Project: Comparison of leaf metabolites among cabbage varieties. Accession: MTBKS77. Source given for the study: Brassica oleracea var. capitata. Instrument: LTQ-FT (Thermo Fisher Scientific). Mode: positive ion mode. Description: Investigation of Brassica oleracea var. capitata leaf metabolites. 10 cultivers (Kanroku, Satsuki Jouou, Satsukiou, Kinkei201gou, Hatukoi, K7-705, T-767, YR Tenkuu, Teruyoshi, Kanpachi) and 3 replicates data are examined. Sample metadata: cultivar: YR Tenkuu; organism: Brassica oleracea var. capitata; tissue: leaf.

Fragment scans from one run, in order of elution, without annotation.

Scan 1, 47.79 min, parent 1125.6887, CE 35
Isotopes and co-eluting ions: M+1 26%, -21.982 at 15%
864.488 2
995.685 8
996.716 6
1038.612 4
1039.583 3
1066.052 18
1066.711 100
1067.636 83
1096.645 4
1097.828 3
1106.624 25
1107.731 22

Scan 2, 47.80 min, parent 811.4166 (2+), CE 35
665.801 6
666.547 7
680.044 46
680.967 7
722.685 13
736.588 100
737.413 18
788.112 16
789.007 5
801.987 5
1065.525 7
1164.529 15
1165.603 9
1221.625 6

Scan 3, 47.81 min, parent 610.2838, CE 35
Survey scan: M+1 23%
195.108 14
236.096 10
365.250 11
366.300 4
368.216 10
397.244 96
398.309 20
434.316 3
436.114 16
448.191 100
449.220 24
577.293 24
578.364 9
592.303 4

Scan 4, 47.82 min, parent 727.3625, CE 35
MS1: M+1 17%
349.368 42
447.289 29
488.946 31
582.792 27
610.243 40
612.502 34
615.046 88
615.744 46
628.630 100
629.509 94
641.311 39
659.688 42
681.892 95
708.678 93

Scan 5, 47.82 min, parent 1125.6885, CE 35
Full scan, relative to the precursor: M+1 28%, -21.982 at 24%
995.709 6
996.665 7
1038.633 3
1039.572 4
1065.732 4
1066.807 63
1067.687 100
1096.717 2
1097.693 4
1106.852 12
1107.801 28

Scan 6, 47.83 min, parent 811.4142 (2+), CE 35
665.842 8
666.685 11
680.175 56
680.984 12
722.711 14
736.369 44
737.017 100
788.262 21
793.320 9
1065.530 7
1164.538 16
1165.585 14
1221.600 8
1222.602 9

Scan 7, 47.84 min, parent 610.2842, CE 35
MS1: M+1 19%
195.098 14
236.167 7
365.247 11
366.236 4
368.185 12
397.290 100
398.280 27
436.189 11
448.200 92
449.260 25
577.328 25
578.343 9
591.392 4
592.236 3

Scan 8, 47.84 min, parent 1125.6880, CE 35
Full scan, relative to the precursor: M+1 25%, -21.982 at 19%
864.551 2
995.135 3
995.872 6
996.718 4
1038.787 3
1039.631 3
1066.655 100
1067.648 91
1096.644 3
1097.769 4
1106.641 22
1107.688 25

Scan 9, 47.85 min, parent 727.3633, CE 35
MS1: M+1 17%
527.092 51
587.435 57
597.440 100
609.198 65
610.354 98
613.235 42
615.283 74
629.338 97
641.335 85
658.724 77
681.665 93
695.233 64
708.315 84
713.565 46

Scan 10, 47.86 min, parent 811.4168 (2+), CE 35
665.821 6
666.526 9
680.078 46
680.940 8
722.484 11
736.614 100
737.453 21
788.162 18
793.185 6
793.955 6
1065.484 8
1164.487 14
1165.537 13
1222.586 6

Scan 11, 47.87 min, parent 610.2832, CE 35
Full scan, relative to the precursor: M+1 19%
195.071 16
236.271 9
365.236 11
366.272 8
368.060 11
397.220 91
398.295 46
436.221 14
437.204 10
448.163 100
449.156 48
577.226 15
578.359 17
592.365 5

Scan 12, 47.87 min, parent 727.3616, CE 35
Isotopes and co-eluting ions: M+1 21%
389.421 55
425.524 39
453.493 46
485.293 100
507.097 43
528.730 48
610.414 52
614.367 65
615.489 53
628.302 41
641.496 64
658.632 77
659.525 45
691.629 56

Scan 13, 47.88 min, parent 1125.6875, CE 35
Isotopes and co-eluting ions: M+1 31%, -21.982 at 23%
995.582 6
996.590 5
1038.653 3
1039.636 3
1066.561 100
1067.625 69
1096.575 4
1097.599 3
1106.626 23
1107.660 18

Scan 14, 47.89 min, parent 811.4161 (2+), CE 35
666.093 12
679.820 22
680.586 32
722.630 13
736.627 100
737.444 17
787.793 9
788.535 12
793.276 6
1065.484 6
1164.558 14
1165.566 11
1221.517 6
1222.569 6

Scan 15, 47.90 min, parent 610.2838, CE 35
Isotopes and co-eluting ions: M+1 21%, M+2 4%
195.116 14
236.155 7
365.215 12
366.298 5
368.193 11
397.208 97
398.223 25
436.122 14
437.291 3
448.225 100
449.207 25
577.283 22
578.320 9
591.281 3

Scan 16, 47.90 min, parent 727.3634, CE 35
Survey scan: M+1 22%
385.412 20
546.511 20
597.571 27
606.748 23
610.341 39
614.508 37
615.569 42
628.568 84
629.444 100
641.375 23
681.580 49
699.045 30
708.292 57
709.580 51

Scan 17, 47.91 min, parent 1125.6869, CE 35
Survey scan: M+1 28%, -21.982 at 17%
864.538 2
995.666 8
996.632 7
1038.790 3
1039.712 3
1065.920 12
1066.685 100
1067.655 95
1096.644 4
1097.695 4
1106.669 24
1107.662 22

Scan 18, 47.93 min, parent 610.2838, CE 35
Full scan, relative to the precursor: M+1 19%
195.195 17
236.127 7
365.206 12
366.326 5
368.219 12
369.265 4
397.275 96
398.271 30
436.197 12
437.161 4
448.185 100
449.313 30
577.281 24
578.309 9

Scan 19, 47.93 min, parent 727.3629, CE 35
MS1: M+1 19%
475.027 37
485.362 61
554.387 17
610.421 25
614.279 19
615.560 39
628.851 35
629.595 100
696.254 17
698.373 19
699.414 16
704.580 19
708.459 42
709.261 85

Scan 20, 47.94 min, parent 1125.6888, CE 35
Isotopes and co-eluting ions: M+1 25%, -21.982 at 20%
864.493 2
995.578 5
996.655 7
1038.563 2
1039.584 4
1065.759 7
1066.629 63
1067.605 100
1096.835 3
1097.681 4
1106.589 13
1107.652 27

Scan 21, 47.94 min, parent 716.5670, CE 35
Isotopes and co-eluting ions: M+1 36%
429.033 13
445.062 26
491.504 28
492.307 13
503.135 18
518.533 21
537.091 12
554.413 100
574.574 17
575.479 65
603.485 17
604.449 32
618.541 27
699.034 18

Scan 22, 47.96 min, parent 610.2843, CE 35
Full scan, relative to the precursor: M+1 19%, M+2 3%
195.156 15
236.245 7
365.252 12
366.252 4
368.167 11
397.240 96
398.240 29
436.123 14
437.268 3
448.226 100
449.242 28
577.284 22
578.416 8
592.286 4

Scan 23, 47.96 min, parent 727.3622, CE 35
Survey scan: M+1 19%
429.406 23
449.974 29
466.356 34
472.666 28
475.284 24
486.126 26
516.523 26
546.418 23
597.384 43
610.225 59
614.675 100
632.931 26
676.969 55
681.679 62

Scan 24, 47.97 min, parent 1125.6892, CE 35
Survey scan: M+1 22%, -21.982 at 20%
995.622 8
996.698 4
1038.531 3
1039.573 2
1066.603 100
1067.635 81
1096.674 4
1097.778 4
1106.655 19
1107.675 22

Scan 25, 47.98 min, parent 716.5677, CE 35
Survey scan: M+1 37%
341.049 9
355.222 12
444.538 28
465.364 28
466.463 17
491.335 53
492.367 30
504.433 8
554.426 100
575.267 43
618.372 47
623.486 10
672.567 8
688.732 16

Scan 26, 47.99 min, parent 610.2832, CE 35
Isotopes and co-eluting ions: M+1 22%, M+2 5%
195.124 15
236.220 9
365.282 10
366.243 5
368.143 11
397.275 100
398.352 30
436.154 15
437.190 4
448.238 100
449.312 32
577.222 24
578.339 12
592.236 3

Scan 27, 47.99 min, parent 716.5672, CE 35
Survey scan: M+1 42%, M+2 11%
355.060 6
429.013 17
459.492 7
465.141 17
467.528 7
491.336 26
492.294 45
536.468 29
554.500 100
575.582 24
604.448 11
618.358 20
635.604 8
698.418 13

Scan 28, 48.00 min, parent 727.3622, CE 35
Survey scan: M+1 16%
345.263 45
373.362 88
493.296 59
500.413 50
529.327 50
597.463 79
609.094 50
610.441 100
614.375 74
615.476 50
628.513 43
671.319 61
705.314 45
708.750 53

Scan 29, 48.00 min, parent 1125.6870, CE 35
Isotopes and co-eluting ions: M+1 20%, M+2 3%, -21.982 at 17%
995.610 5
996.597 7
1038.663 2
1039.716 4
1066.568 69
1067.617 100
1096.639 2
1097.626 4
1106.654 15
1107.631 27

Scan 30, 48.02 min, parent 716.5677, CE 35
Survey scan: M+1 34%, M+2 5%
428.351 9
433.070 8
465.141 11
466.259 24
491.249 41
492.440 64
493.199 7
503.362 6
536.588 8
554.311 100
575.508 37
604.306 5
618.479 8
684.369 10
